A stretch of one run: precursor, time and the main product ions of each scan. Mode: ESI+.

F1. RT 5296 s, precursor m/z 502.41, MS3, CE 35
STRONG [over 25%]: m/z 443.334
WEAK [up to 25%]: m/z 162.929	263.278	307.382	423.380

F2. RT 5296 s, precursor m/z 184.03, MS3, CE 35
STRONG [over 25%]: m/z 85.945	124.996
WEAK [up to 25%]: m/z 59.932	70.998	104.264	166.189

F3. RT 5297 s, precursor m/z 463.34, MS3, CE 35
STRONG [over 25%]: m/z 265.244	309.483	420.269
WEAK [up to 25%]: m/z 219.180	266.226	307.213	308.468	419.154	444.780	445.574	446.535

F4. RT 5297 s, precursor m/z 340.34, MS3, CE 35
STRONG [over 25%]: m/z 134.967	136.139	163.804	177.147	196.183	219.970	248.233	265.150	266.235
WEAK [up to 25%]: m/z 106.979	122.033	125.758	138.178	150.147	166.258	170.159	185.228	206.161

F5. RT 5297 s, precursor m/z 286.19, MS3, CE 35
STRONG [over 25%]: m/z 201.067
WEAK [up to 25%]: m/z 135.053

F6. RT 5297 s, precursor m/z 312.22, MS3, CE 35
STRONG [over 25%]: m/z 227.040
WEAK [up to 25%]: m/z 111.964	199.145

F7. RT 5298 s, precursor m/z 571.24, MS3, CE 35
STRONG [over 25%]: m/z 286.219	486.229
WEAK [up to 25%]: m/z 201.003	227.056	260.180	312.218	401.170	458.362

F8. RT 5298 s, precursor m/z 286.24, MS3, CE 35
STRONG [over 25%]: m/z 201.134
WEAK [up to 25%]: m/z 116.446	135.180	184.999

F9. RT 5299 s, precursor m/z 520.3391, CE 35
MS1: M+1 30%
STRONG [over 25%]: m/z 502.474
WEAK [up to 25%]: m/z 183.990

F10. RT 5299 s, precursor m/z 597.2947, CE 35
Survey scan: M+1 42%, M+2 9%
STRONG [over 25%]: m/z 286.221	312.241
WEAK [up to 25%]: m/z 168.960	196.999	199.119	201.154	227.079	390.100	470.444	484.267	512.331

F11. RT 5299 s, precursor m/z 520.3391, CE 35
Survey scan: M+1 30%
STRONG [over 25%]: m/z 502.416	503.416
WEAK [up to 25%]: m/z 184.039	185.006

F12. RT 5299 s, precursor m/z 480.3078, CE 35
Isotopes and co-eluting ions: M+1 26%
STRONG [over 25%]: m/z 339.322	340.333	462.239	463.296
WEAK [up to 25%]: m/z 419.265	420.203

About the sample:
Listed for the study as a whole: food metagenome, blank sample
Instrument: LTQ-FT (Thermo Fisher Scientific)
This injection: organism: food metagenome; food: Pork sausage Vienna
Study: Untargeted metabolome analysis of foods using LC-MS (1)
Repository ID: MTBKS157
